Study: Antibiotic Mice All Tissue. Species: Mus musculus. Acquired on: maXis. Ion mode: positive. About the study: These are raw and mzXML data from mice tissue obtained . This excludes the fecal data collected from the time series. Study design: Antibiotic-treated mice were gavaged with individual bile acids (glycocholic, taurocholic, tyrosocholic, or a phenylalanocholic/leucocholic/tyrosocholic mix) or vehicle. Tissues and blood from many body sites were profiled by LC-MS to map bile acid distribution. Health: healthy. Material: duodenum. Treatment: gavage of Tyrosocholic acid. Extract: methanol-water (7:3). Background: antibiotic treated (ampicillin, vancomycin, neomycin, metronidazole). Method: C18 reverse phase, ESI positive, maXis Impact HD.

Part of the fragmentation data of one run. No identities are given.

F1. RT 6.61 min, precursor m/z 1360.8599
454.294 = 1000
455.300 = 165
456.297 = 72
476.282 = 84
480.301 = 66
496.335 = 153
508.355 = 61
907.582 = 942
908.584 = 488
909.569 = 86

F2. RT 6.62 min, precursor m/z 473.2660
195.005 = 99
277.219 = 107
313.274 = 182
353.267 = 56
415.216 = 111
433.143 = 55
433.232 = 1000
449.200 = 60
470.344 = 323
471.354 = 237

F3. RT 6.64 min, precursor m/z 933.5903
313.271 = 166
339.286 = 1000
340.289 = 233
436.285 = 96
454.291 = 397
455.295 = 98
478.294 = 53
480.305 = 298
481.308 = 76
496.326 = 61

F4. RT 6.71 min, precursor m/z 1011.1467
104.107 = 67
480.306 = 64
496.337 = 1000
497.341 = 209
498.342 = 41
499.341 = 16
518.321 = 379
519.321 = 80
520.328 = 33
522.350 = 36

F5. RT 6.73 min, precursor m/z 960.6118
216.062 = 17
308.293 = 16
339.287 = 321
340.290 = 69
419.252 = 38
462.294 = 181
463.298 = 52
480.305 = 1000
481.308 = 276
482.312 = 49

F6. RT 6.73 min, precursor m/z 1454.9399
480.306 = 91
496.339 = 1000
497.342 = 234
498.342 = 27
522.357 = 32
959.610 = 47
975.643 = 231
976.654 = 122
977.634 = 37
991.666 = 27

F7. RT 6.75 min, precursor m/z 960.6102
216.063 = 19
308.294 = 18
339.288 = 297
340.291 = 63
419.254 = 34
462.297 = 177
463.300 = 45
480.307 = 1000
481.311 = 268
482.316 = 49

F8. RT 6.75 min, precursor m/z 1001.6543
184.073 = 841
185.076 = 28
339.290 = 23
480.305 = 58
518.319 = 76
519.324 = 41
520.336 = 38
522.353 = 1000
523.356 = 267
524.364 = 61

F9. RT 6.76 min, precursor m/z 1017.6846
104.106 = 115
184.072 = 976
185.077 = 58
438.289 = 40
478.336 = 38
496.340 = 1000
497.342 = 231
522.357 = 856
523.358 = 241
1017.694 = 288

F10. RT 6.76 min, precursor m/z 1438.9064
480.307 = 940
481.314 = 160
482.309 = 93
496.333 = 174
497.339 = 116
522.354 = 370
523.358 = 111
959.608 = 1000
960.613 = 556
961.609 = 118

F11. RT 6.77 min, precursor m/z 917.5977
266.283 = 91
339.290 = 383
340.293 = 118
419.261 = 65
438.297 = 580
439.298 = 116
462.292 = 179
480.307 = 1000
481.311 = 247
482.313 = 68

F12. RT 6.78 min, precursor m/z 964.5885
184.074 = 193
313.272 = 96
339.287 = 543
340.290 = 225
419.249 = 106
462.296 = 233
463.293 = 66
480.308 = 1000
481.313 = 291
496.341 = 120

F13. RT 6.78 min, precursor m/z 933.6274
104.106 = 127
184.075 = 181
313.277 = 20
339.287 = 38
438.292 = 23
478.329 = 31
480.303 = 40
496.340 = 1000
497.346 = 230
498.341 = 49

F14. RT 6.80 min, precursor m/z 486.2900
95.085 = 35
98.984 = 131
109.101 = 60
155.009 = 194
173.022 = 85
239.229 = 40
257.245 = 37
313.272 = 1000
314.277 = 242
315.277 = 48

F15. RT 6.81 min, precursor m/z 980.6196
104.107 = 123
184.074 = 213
496.341 = 1000
497.344 = 343
498.346 = 64
522.350 = 113
523.360 = 69
524.356 = 47
544.340 = 155
545.349 = 40

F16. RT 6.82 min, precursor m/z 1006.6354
104.106 = 90
184.072 = 119
496.340 = 12
504.342 = 27
522.355 = 1000
523.356 = 368
524.358 = 96

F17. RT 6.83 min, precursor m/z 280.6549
104.107 = 221
112.989 = 208
131.001 = 232
136.930 = 137
154.938 = 136
162.945 = 164
184.072 = 1000
190.962 = 154
198.969 = 140
228.978 = 147

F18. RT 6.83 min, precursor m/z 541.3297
86.096 = 24
104.106 = 533
105.109 = 26
146.980 = 69
339.288 = 67
475.210 = 30
485.263 = 1000
486.265 = 60
504.344 = 71
541.336 = 28

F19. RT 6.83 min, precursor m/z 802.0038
104.107 = 1000
105.112 = 64
129.065 = 25
184.077 = 49
485.275 = 49
522.355 = 94
523.363 = 50
544.339 = 588
545.338 = 128
802.014 = 75

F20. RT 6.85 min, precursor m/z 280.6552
104.106 = 310
112.989 = 254
131.002 = 127
136.931 = 173
163.015 = 125
172.953 = 175
180.957 = 155
184.074 = 1000
216.977 = 344
228.979 = 196

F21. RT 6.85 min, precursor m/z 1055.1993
104.103 = 44
522.357 = 1000
523.365 = 226
524.364 = 34
544.338 = 263
545.342 = 144
1043.695 = 250
1044.710 = 193
1045.716 = 73
1046.720 = 35

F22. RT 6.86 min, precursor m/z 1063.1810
104.108 = 222
313.280 = 29
480.306 = 37
522.356 = 331
523.357 = 80
536.362 = 53
544.336 = 1000
545.339 = 225
546.337 = 43
1063.181 = 57

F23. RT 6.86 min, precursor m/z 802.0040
104.107 = 1000
184.082 = 57
313.270 = 63
485.269 = 93
486.290 = 53
522.362 = 141
523.354 = 70
544.335 = 414
545.347 = 248
802.009 = 81

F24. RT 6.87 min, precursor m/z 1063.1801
104.107 = 156
338.273 = 60
468.319 = 62
480.312 = 91
522.324 = 129
522.361 = 301
523.366 = 201
544.345 = 1000
545.347 = 250
546.338 = 98

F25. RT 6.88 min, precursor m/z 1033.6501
184.073 = 255
468.315 = 68
510.357 = 169
522.356 = 1000
523.269 = 77
523.360 = 354
524.362 = 141
544.338 = 448
545.343 = 173
1031.694 = 57

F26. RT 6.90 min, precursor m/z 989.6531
184.072 = 143
480.348 = 69
496.338 = 80
504.340 = 44
506.321 = 43
518.316 = 53
522.300 = 58
522.354 = 1000
523.357 = 259
524.359 = 95

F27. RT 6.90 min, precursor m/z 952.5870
184.074 = 137
327.290 = 363
328.290 = 163
450.293 = 223
464.311 = 312
465.315 = 308
468.309 = 1000
496.338 = 122
522.351 = 92
544.336 = 134

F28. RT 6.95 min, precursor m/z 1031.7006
104.108 = 84
184.072 = 98
485.260 = 88
510.362 = 201
511.357 = 83
518.328 = 80
522.357 = 1000
523.356 = 365
544.342 = 205
545.342 = 88

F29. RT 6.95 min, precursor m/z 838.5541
104.106 = 603
184.076 = 280
230.112 = 152
459.256 = 116
485.261 = 393
486.276 = 123
518.325 = 106
519.320 = 102
544.339 = 1000
545.348 = 178

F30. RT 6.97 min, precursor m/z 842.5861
86.096 = 46
104.107 = 408
230.114 = 44
485.264 = 267
486.267 = 99
518.333 = 78
519.324 = 46
544.337 = 1000
545.345 = 339
546.360 = 83

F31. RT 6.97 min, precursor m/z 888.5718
104.108 = 318
184.069 = 68
185.077 = 70
186.090 = 71
373.121 = 62
485.267 = 406
518.309 = 79
544.339 = 1000
545.344 = 201
546.346 = 117

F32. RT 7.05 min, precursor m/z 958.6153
104.107 = 138
184.074 = 198
339.283 = 84
340.291 = 48
508.377 = 66
509.374 = 34
510.281 = 79
510.353 = 1000
511.357 = 227
512.364 = 65

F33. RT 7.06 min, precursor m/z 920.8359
161.091 = 97
243.102 = 64
297.118 = 62
314.142 = 120
332.147 = 71
356.200 = 124
471.199 = 87
471.248 = 1000
472.251 = 387
645.313 = 65

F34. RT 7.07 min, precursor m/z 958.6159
184.056 = 81
184.070 = 111
339.291 = 227
340.294 = 144
471.242 = 60
492.349 = 91
508.376 = 142
510.352 = 1000
511.304 = 60
511.358 = 332

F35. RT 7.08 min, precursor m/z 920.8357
243.110 = 154
275.129 = 88
332.152 = 88
341.302 = 189
356.194 = 173
403.195 = 80
471.252 = 1000
472.252 = 244
474.284 = 93
516.283 = 139

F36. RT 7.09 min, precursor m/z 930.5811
341.303 = 1000
342.307 = 199
343.312 = 45
464.314 = 10
482.325 = 164
483.327 = 48
484.322 = 11

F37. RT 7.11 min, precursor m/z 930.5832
216.061 = 17
341.305 = 1000
342.308 = 265
343.310 = 32
464.321 = 17
482.273 = 10
482.325 = 241
483.329 = 61
496.344 = 11

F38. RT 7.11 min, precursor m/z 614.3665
122.059 = 121
140.069 = 196
158.081 = 366
176.090 = 258
220.036 = 158
294.074 = 86
341.306 = 1000
342.308 = 214
542.321 = 97
560.333 = 123

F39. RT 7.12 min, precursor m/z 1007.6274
216.061 = 18
310.308 = 12
341.304 = 1000
342.307 = 215
343.315 = 18
464.314 = 20
482.325 = 321
483.329 = 64
526.317 = 36

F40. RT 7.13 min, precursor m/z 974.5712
106.049 = 169
155.009 = 77
260.052 = 85
341.304 = 1000
342.306 = 327
421.272 = 425
508.305 = 392
522.358 = 86
526.313 = 844
527.317 = 235

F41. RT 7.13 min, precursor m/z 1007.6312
341.306 = 1000
342.311 = 313
343.309 = 49
464.316 = 96
482.325 = 822
483.329 = 190
484.334 = 36
508.301 = 48
526.317 = 61
558.355 = 74

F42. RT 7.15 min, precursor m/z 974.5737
106.050 = 188
341.304 = 1000
342.308 = 205
354.303 = 79
421.270 = 358
422.273 = 73
508.303 = 267
509.304 = 76
526.314 = 669
527.320 = 96

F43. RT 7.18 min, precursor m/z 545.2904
104.106 = 260
184.073 = 508
207.997 = 588
341.306 = 881
443.253 = 303
461.262 = 1000
462.263 = 142
477.233 = 258
495.231 = 181
534.258 = 122

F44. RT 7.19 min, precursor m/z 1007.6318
216.063 = 28
341.306 = 418
342.309 = 101
421.274 = 69
464.315 = 215
465.318 = 48
482.326 = 1000
483.329 = 259
484.331 = 43
526.314 = 67

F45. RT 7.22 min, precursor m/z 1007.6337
184.073 = 153
341.305 = 313
342.309 = 73
464.315 = 183
465.318 = 42
482.325 = 1000
483.329 = 232
524.372 = 284
525.375 = 87
526.319 = 58

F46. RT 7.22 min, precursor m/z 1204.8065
341.303 = 14
464.313 = 34
482.325 = 1000
483.328 = 254
484.330 = 58
963.645 = 358
964.647 = 187
965.653 = 65
966.654 = 16

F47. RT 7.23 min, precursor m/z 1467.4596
482.326 = 1000
483.328 = 296
484.330 = 48
524.371 = 398
525.374 = 146
963.643 = 816
964.650 = 366
965.664 = 185
1007.634 = 148
1008.646 = 47

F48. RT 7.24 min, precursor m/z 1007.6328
184.073 = 557
185.078 = 37
341.306 = 165
464.315 = 107
482.325 = 653
483.328 = 154
524.372 = 1000
525.375 = 296
526.312 = 38
526.380 = 54

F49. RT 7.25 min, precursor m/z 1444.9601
482.277 = 161
482.321 = 594
483.321 = 151
484.332 = 46
524.372 = 185
963.640 = 1000
964.633 = 442
965.641 = 206
966.671 = 57

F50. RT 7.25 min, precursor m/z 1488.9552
482.326 = 179
483.332 = 53
524.372 = 1000
525.378 = 290
526.369 = 50
963.639 = 178
964.638 = 88
1005.694 = 137
1006.706 = 61
1007.633 = 71

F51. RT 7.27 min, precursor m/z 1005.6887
184.073 = 919
185.076 = 46
341.306 = 233
464.316 = 94
482.326 = 516
483.325 = 140
524.372 = 1000
525.376 = 304
526.381 = 64
546.349 = 57

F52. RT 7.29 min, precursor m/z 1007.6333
184.074 = 503
341.304 = 368
464.309 = 149
482.325 = 906
483.327 = 313
524.373 = 1000
525.376 = 307
526.310 = 76
526.378 = 90
546.349 = 181

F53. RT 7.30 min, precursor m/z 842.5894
104.103 = 130
146.978 = 87
184.069 = 94
343.203 = 65
485.262 = 69
487.283 = 228
488.277 = 110
546.356 = 1000
547.364 = 361
548.308 = 80

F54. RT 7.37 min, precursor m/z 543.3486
86.096 = 32
104.108 = 463
146.983 = 38
240.102 = 23
341.307 = 51
487.282 = 1000
488.283 = 82
506.363 = 46
513.811 = 17
543.351 = 29

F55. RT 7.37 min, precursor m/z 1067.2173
104.108 = 202
487.288 = 30
524.370 = 185
525.366 = 82
526.367 = 26
538.375 = 22
546.355 = 1000
547.359 = 232
548.363 = 40
1067.220 = 114

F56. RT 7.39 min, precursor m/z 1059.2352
104.107 = 130
524.372 = 1000
525.371 = 271
546.353 = 156
547.362 = 86
627.472 = 48
1047.737 = 473
1048.742 = 422
1049.737 = 129
1049.796 = 50

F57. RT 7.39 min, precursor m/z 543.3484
86.097 = 20
104.108 = 492
146.983 = 51
341.307 = 59
477.224 = 11
487.281 = 1000
488.288 = 63
506.302 = 11
506.363 = 40
543.346 = 35

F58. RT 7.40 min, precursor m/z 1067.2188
104.108 = 113
524.328 = 43
524.375 = 243
525.382 = 87
526.393 = 29
546.280 = 56
546.356 = 1000
547.354 = 186
548.359 = 90
1067.226 = 35

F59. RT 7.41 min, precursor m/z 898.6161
104.108 = 144
105.109 = 10
487.280 = 147
488.285 = 44
546.238 = 10
546.354 = 1000
547.358 = 271
548.363 = 48

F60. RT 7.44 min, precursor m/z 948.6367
104.108 = 81
184.072 = 173
341.302 = 36
424.348 = 239
425.345 = 67
466.331 = 25
506.369 = 35
524.373 = 1000
525.376 = 222
526.381 = 57
